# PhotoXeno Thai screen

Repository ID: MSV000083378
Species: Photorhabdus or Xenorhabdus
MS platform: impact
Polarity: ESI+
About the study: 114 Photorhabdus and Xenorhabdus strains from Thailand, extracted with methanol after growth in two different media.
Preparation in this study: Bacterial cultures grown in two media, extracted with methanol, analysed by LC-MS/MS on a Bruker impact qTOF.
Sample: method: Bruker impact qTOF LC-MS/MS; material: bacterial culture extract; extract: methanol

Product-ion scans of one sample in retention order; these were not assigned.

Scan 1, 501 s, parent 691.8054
(102.0663 49) (117.0901 11) (124.0797 59) (133.0851 100) (134.0886 8) (144.0761 13) (146.0927 22) (155.0984 15) (166.0892 15) (168.1071 10) (177.1124 35) (188.1019 13) (210.1168 8) (221.1387 13)

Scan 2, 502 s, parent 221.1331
(104.0605 11) (115.0530 13) (118.9988 13) (119.0757 12) (121.0261 49) (122.9411 12) (134.9554 21) (149.0227 100) (149.0456 17) (150.0261 12) (165.0650 13) (178.1132 13) (190.0784 11) (191.0864 38)

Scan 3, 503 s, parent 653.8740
(102.0664 42) (117.0904 17) (124.0799 45) (133.0852 100) (144.0764 15) (146.0936 38) (155.0986 25) (166.0898 18) (168.1067 19) (177.1121 60) (188.1031 13) (199.1248 18) (221.1378 30) (265.1645 12)

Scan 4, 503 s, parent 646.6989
(99.0791 9) (102.0663 59) (117.0902 11) (124.0798 54) (133.0852 100) (144.0760 22) (146.0934 25) (155.0989 13) (166.0905 15) (168.1068 9) (177.1121 34) (188.1033 11) (210.1161 8) (221.1379 9)

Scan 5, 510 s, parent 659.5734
(99.0792 16) (102.0663 55) (117.0899 13) (124.0798 54) (133.0852 100) (144.0766 18) (146.0930 24) (155.0984 15) (157.1226 8) (166.0895 21) (168.1065 11) (177.1122 35) (188.1028 14) (221.1391 9)

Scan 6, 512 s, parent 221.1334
(102.9098 18) (116.9663 18) (118.0413 18) (120.0544 19) (120.0794 25) (121.0296 61) (134.0953 33) (134.9595 27) (139.0452 17) (149.0248 100) (164.9617 21) (179.0881 19) (191.0874 39) (193.0942 19)

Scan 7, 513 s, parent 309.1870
(117.0211 26) (120.0450 16) (124.9680 14) (136.9732 58) (152.9444 41) (163.9541 19) (167.0608 100) (185.0697 80) (186.0749 15) (192.1089 14) (195.0550 30) (209.1186 54) (213.0656 19) (266.1279 55)

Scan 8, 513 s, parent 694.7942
(102.0663 33) (117.0902 22) (124.0797 39) (133.0850 100) (144.0762 16) (146.0931 32) (155.0983 23) (157.1221 19) (166.0899 20) (168.1068 16) (177.1121 61) (188.1035 16) (199.1249 19) (221.1387 30)

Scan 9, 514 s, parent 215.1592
(116.0603 50) (116.0735 45) (119.9519 62) (123.9752 64) (134.9559 71) (138.1266 80) (154.0727 67) (155.0858 68) (166.9410 50) (171.0916 42) (191.0853 68) (191.9243 42) (211.1426 100) (212.1490 55)

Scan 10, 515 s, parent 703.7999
(99.0792 12) (102.0663 54) (117.0898 21) (124.0800 54) (131.0696 10) (133.0854 100) (144.0767 29) (146.0932 30) (155.0989 12) (166.0899 26) (168.1072 17) (177.1121 36) (188.1032 14) (210.1164 11)

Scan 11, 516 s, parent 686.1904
(99.0792 12) (102.0664 61) (117.0902 16) (124.0799 54) (131.0694 8) (133.0853 100) (144.0764 22) (146.0932 24) (155.0985 14) (166.0896 24) (168.1066 9) (177.1120 37) (188.1028 14) (221.1388 10)

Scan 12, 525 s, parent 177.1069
(97.9927 32) (99.9307 14) (100.9861 20) (101.0020 100) (107.0862 18) (116.0032 52) (117.0712 17) (118.0715 23) (120.0195 21) (120.0828 33) (121.0345 13) (124.0100 19) (128.0595 18) (140.8964 15)

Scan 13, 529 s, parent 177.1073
(95.9722 58) (101.0029 85) (103.0537 58) (107.0000 34) (116.0047 100) (116.9638 38) (117.0556 64) (117.0683 47) (120.0809 56) (121.0283 83) (128.0611 44) (132.0860 48) (135.0953 59) (177.1051 35)

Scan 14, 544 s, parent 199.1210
(96.9383 19) (98.0579 55) (99.0626 20) (100.0743 33) (107.0838 24) (113.9418 23) (114.9743 19) (124.1090 30) (141.1348 24) (153.0634 35) (154.0740 100) (161.0832 20) (169.1332 56) (172.1063 20)

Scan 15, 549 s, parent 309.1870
(112.0513 21) (120.9951 22) (133.0275 18) (136.9745 100) (137.0099 23) (138.9668 18) (140.9956 19) (154.9493 38) (158.9574 19) (164.9187 26) (170.9546 28) (175.0334 26) (188.9665 22) (230.9640 18)

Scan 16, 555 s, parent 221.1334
(114.9448 28) (116.9645 18) (118.0440 27) (118.9284 18) (119.0001 35) (134.9558 100) (135.0424 19) (156.9433 19) (161.0847 18) (162.9482 29) (164.9595 19) (172.1133 18) (191.0879 65) (192.0922 27)

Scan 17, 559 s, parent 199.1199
(97.0733 11) (98.0457 13) (98.0588 100) (99.0626 31) (100.0748 31) (108.9587 12) (122.0827 17) (124.1118 26) (137.0686 12) (154.0734 69) (154.1200 18) (169.0987 11) (169.1338 17) (197.1278 28)

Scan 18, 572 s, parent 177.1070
(95.0541 16) (97.0611 15) (101.0029 100) (101.9297 16) (103.0525 17) (108.0783 17) (110.0088 17) (115.0550 15) (116.0041 27) (118.0656 13) (120.0805 34) (121.0833 17) (128.0622 23) (163.1258 17)

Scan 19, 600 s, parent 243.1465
(98.0589 30) (98.9841 17) (120.0800 100) (121.0825 23) (134.9809 19) (154.0741 78) (154.8893 22) (155.0748 30) (162.9735 29) (164.9672 18) (166.0854 18) (168.0554 23) (171.9049 19) (228.0922 24)

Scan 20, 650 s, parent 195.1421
(98.0586 100) (103.0565 20) (107.0487 41) (108.0803 32) (123.0891 17) (124.1127 38) (127.0062 28) (135.0408 20) (135.0651 19) (137.9286 18) (152.1085 21) (154.0715 76) (163.0865 20) (164.1074 52)

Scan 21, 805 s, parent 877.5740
(99.0794 4) (102.0662 3) (115.0746 3) (117.0900 8) (124.0803 4) (133.0851 15) (144.0770 5) (146.0937 2) (166.0898 3) (177.1124 6) (188.1032 3) (210.1158 2) (221.1378 2) (877.5788 100)

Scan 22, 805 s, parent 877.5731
(99.0791 2) (102.0665 3) (115.0747 2) (117.0901 5) (124.0797 3) (133.0852 9) (144.0762 3) (146.0940 2) (166.0905 2) (168.1056 1) (177.1125 5) (188.1040 2) (210.1175 2) (877.5791 100)

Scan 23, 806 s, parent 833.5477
(99.0793 9) (102.0663 11) (108.0844 6) (115.0744 7) (117.0902 21) (124.0802 12) (133.0855 33) (144.0764 10) (146.0934 6) (166.0905 8) (175.1328 5) (177.1123 14) (188.1030 6) (833.5545 100)

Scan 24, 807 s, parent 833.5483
(99.0793 6) (102.0665 9) (108.0847 4) (115.0746 6) (117.0903 14) (124.0799 8) (133.0854 24) (144.0763 9) (146.0934 5) (166.0901 7) (177.1122 12) (188.1030 5) (210.1162 4) (833.5547 100)

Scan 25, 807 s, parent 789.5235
(99.0793 6) (102.0663 13) (108.0845 4) (115.0745 6) (117.0901 13) (124.0797 10) (133.0852 28) (144.0763 6) (146.0932 5) (166.0899 6) (177.1125 11) (188.1033 4) (221.1384 4) (789.5302 100)

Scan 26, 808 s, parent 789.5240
(99.0793 5) (102.0661 9) (108.0842 3) (115.0748 4) (117.0900 14) (124.0799 9) (133.0851 22) (144.0763 6) (146.0927 5) (166.0902 5) (175.1325 4) (177.1125 10) (188.1027 4) (789.5297 100)

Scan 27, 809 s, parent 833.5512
(99.0792 13) (102.0666 15) (108.0845 8) (115.0744 11) (117.0901 29) (124.0801 14) (133.0854 40) (144.0763 17) (146.0935 9) (166.0904 16) (177.1117 18) (188.1024 10) (232.1289 7) (833.5547 100)

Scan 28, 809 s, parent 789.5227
(99.0794 13) (102.0663 21) (108.0847 8) (115.0748 10) (117.0901 29) (124.0798 21) (133.0854 51) (144.0763 11) (146.0934 11) (166.0897 10) (177.1120 19) (188.1031 8) (221.1385 6) (789.5295 100)

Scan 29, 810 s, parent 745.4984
(99.0793 11) (102.0663 29) (108.0846 10) (115.0745 12) (117.0901 30) (124.0799 26) (133.0851 60) (144.0764 20) (146.0930 17) (166.0900 14) (175.1324 8) (177.1120 25) (188.1030 12) (745.5045 100)

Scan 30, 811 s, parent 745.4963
(99.0793 12) (102.0666 29) (108.0846 11) (115.0747 10) (117.0900 31) (124.0798 25) (133.0853 61) (144.0766 17) (146.0930 17) (166.0900 18) (177.1122 29) (188.1025 13) (210.1164 8) (745.5042 100)

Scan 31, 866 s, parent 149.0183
(105.9535 26) (107.0687 18) (109.0503 11) (111.0439 14) (117.0560 15) (120.0816 18) (121.0344 16) (121.0852 15) (122.0306 12) (126.9677 11) (131.9613 20) (133.9588 10) (134.0958 55) (135.1030 100)
